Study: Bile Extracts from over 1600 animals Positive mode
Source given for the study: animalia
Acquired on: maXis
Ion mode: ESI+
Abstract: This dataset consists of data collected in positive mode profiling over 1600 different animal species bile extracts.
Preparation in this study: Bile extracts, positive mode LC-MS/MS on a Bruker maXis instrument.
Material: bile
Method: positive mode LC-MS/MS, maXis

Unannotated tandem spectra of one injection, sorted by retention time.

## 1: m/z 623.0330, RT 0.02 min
540.0055 | 100 / 623.0314 | 86 / 477.9892 | 41 /
558.0157 | 32 / 393.9691 | 23 / 475.9926 | 22 /
455.9865 | 17 / 413.9787 | 15 / 415.9710 | 14 /
331.9509 | 13

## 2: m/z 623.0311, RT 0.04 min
540.0071 | 100 / 623.0313 | 97 / 477.9894 | 43 /
558.0154 | 38 / 475.9965 | 26 / 393.9716 | 24 /
455.9858 | 22 / 541.0106 | 14 / 415.9718 | 13 /
413.9789 | 12

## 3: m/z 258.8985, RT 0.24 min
140.0672 | 100 / 184.0730 | 28 / 104.1061 | 16 /
198.9710 | 13 / 124.9990 | 13 / 124.9372 | 8 /
141.0659 | 5 / 169.0747 | 5 / 98.9791 | 4 /
126.0048 | 4

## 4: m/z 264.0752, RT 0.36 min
137.0442 | 100 / 118.0857 | 91 / 146.0925 | 43 /
119.0893 | 15 / 138.0437 | 12 / 136.0610 | 9 /
216.1260 | 6 / 126.0448 | 5 / 205.0035 | 5 /
134.9975 | 5

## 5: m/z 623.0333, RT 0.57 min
540.0063 | 100 / 623.0310 | 90 / 477.9876 | 39 /
558.0194 | 35 / 475.9945 | 27 / 393.9696 | 26 /
455.9883 | 24 / 415.9725 | 16 / 413.9767 | 16 /
541.0065 | 13

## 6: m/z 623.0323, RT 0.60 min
540.0063 | 100 / 623.0324 | 87 / 477.9861 | 41 /
558.0143 | 31 / 393.9721 | 24 / 413.9775 | 22 /
475.9873 | 21 / 415.9700 | 20 / 455.9914 | 18 /
331.9532 | 16

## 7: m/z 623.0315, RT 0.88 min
540.0058 | 100 / 623.0320 | 88 / 477.9882 | 38 /
558.0158 | 37 / 393.9697 | 27 / 475.9938 | 25 /
455.9884 | 23 / 541.0131 | 15 / 413.9759 | 14 /
415.9745 | 14

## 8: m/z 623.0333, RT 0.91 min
540.0065 | 100 / 623.0311 | 87 / 477.9898 | 51 /
558.0140 | 34 / 475.9916 | 26 / 455.9846 | 23 /
393.9677 | 23 / 413.9745 | 19 / 415.9717 | 17 /
331.9553 | 14

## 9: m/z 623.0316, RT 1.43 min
540.0051 | 100 / 623.0315 | 89 / 477.9886 | 39 /
558.0186 | 35 / 393.9704 | 26 / 475.9919 | 25 /
455.9899 | 19 / 415.9722 | 18 / 413.9779 | 14 /
331.9509 | 13

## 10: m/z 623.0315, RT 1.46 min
540.0074 | 100 / 623.0318 | 96 / 477.9879 | 40 /
558.0163 | 34 / 393.9705 | 28 / 475.9937 | 25 /
455.9868 | 22 / 331.9520 | 17 / 415.9741 | 15 /
413.9731 | 14

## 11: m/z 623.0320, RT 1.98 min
540.0053 | 100 / 623.0325 | 88 / 477.9875 | 38 /
558.0156 | 36 / 475.9911 | 24 / 393.9704 | 24 /
455.9868 | 22 / 413.9755 | 13 / 541.0092 | 13 /
415.9714 | 13

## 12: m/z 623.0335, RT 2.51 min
540.0051 | 100 / 623.0315 | 81 / 477.9893 | 37 /
558.0173 | 31 / 475.9944 | 25 / 393.9706 | 23 /
455.9874 | 18 / 331.9529 | 18 / 413.9753 | 14 /
415.9695 | 13

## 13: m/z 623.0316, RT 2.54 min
540.0054 | 100 / 623.0317 | 97 / 477.9916 | 45 /
558.0166 | 38 / 475.9936 | 30 / 393.9712 | 26 /
455.9836 | 24 / 331.9532 | 19 / 415.9732 | 18 /
413.9759 | 14

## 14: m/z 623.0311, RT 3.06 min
540.0062 | 100 / 623.0338 | 97 / 477.9896 | 49 /
558.0151 | 34 / 475.9927 | 28 / 393.9714 | 22 /
455.9880 | 22 / 413.9758 | 17 / 415.9711 | 13 /
331.9531 | 13

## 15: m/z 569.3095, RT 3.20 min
395.1132 | 100 / 397.1147 | 93 / 285.0851 | 88 /
403.1539 | 74 / 552.2293 | 74 / 160.1274 | 71 /
104.1037 | 69 / 378.1866 | 67 / 126.0149 | 66 /
468.2353 | 66

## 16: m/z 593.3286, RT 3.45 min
593.3263 | 100 / 468.3093 | 28 / 469.3235 | 7 /
194.1160 | 4 / 277.1323 | 4 / 231.1126 | 4 /
129.0688 | 4 / 591.3020 | 4 / 417.1767 | 4 /
469.2854 | 3

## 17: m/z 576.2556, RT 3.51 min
522.2247 | 100 / 335.2379 | 51 / 523.2311 | 50 /
576.2519 | 44 / 504.2134 | 40 / 244.0202 | 33 /
242.0079 | 28 / 520.2195 | 18 / 335.1957 | 17 /
317.2129 | 15

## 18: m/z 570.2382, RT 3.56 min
570.2383 | 100 / 552.2393 | 19 / 534.2205 | 6 /
498.1872 | 5 / 554.2051 | 4 / 568.2303 | 4 /
553.2267 | 4 / 516.2060 | 4 / 500.2468 | 3 /
241.1016 | 3

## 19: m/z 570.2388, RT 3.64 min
570.2372 | 100 / 552.2476 | 14 / 516.2052 | 14 /
554.2548 | 13 / 534.2073 | 12 / 552.2093 | 11 /
518.2007 | 8 / 466.1809 | 8 / 518.2525 | 8 /
568.2259 | 7

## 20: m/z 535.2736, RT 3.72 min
518.2234 | 100 / 462.2664 | 90 / 535.2797 | 55 /
500.2116 | 53 / 463.2684 | 28 / 519.2267 | 26 /
337.2463 | 25 / 501.2157 | 20 / 126.0201 | 18 /
520.2450 | 18

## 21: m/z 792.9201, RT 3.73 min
462.2644 | 100 / 463.2646 | 34 / 500.2157 | 30 /
554.2435 | 17 / 480.2744 | 17 / 501.2170 | 14 /
337.2515 | 11 / 518.2334 | 11 / 464.2766 | 8 /
380.1913 | 7

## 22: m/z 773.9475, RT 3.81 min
462.2654 | 100 / 463.2671 | 29 / 480.2766 | 14 /
337.2514 | 10 / 464.2655 | 9 / 498.2862 | 4 /
481.2773 | 4 / 382.2034 | 4 / 199.1476 | 4 /
126.0208 | 3

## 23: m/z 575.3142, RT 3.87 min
575.3130 | 100 / 450.2857 | 40 / 337.2537 | 29 /
335.2373 | 25 / 462.2692 | 25 / 126.0223 | 24 /
213.1595 | 19 / 199.1457 | 18 / 554.2500 | 17 /
187.1437 | 16

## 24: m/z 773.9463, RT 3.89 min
462.2652 | 100 / 480.2766 | 50 / 498.2869 | 31 /
463.2693 | 30 / 481.2804 | 17 / 337.2515 | 15 /
516.2966 | 11 / 464.2676 | 10 / 499.2899 | 10 /
478.2614 | 5

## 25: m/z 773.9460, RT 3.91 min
462.2657 | 100 / 480.2760 | 43 / 463.2692 | 30 /
498.2871 | 29 / 337.2510 | 15 / 481.2791 | 13 /
516.2969 | 12 / 499.2899 | 9 / 464.2678 | 9 /
482.2781 | 4

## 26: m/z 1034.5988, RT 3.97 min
462.2659 | 100 / 480.2761 | 51 / 498.2869 | 33 /
463.2693 | 32 / 481.2794 | 16 / 516.2970 | 12 /
337.2507 | 12 / 499.2896 | 10 / 464.2677 | 9 /
1031.5929 | 8

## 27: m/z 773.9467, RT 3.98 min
462.2662 | 100 / 480.2764 | 58 / 463.2693 | 30 /
498.2871 | 28 / 481.2798 | 18 / 337.2511 | 17 /
516.2985 | 10 / 464.2671 | 9 / 499.2897 | 8 /
482.2787 | 5

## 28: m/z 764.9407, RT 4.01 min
462.2657 | 100 / 480.2761 | 86 / 498.2877 | 31 /
463.2694 | 30 / 481.2788 | 27 / 464.2778 | 25 /
337.2505 | 24 / 482.2835 | 11 / 499.2906 | 10 /
516.2979 | 7

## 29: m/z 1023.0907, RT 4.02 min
480.2769 | 100 / 464.2819 | 100 / 498.2870 | 82 /
462.2668 | 65 / 482.2899 | 58 / 516.2999 | 38 /
481.2784 | 34 / 465.2831 | 33 / 499.2925 | 27 /
500.3006 | 26

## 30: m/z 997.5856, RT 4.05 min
464.2812 | 100 / 482.2917 | 44 / 465.2848 | 28 /
500.3017 | 16 / 483.2950 | 11 / 466.2829 | 6 /
501.3054 | 4 / 484.2938 | 2 / 981.5922 | 2
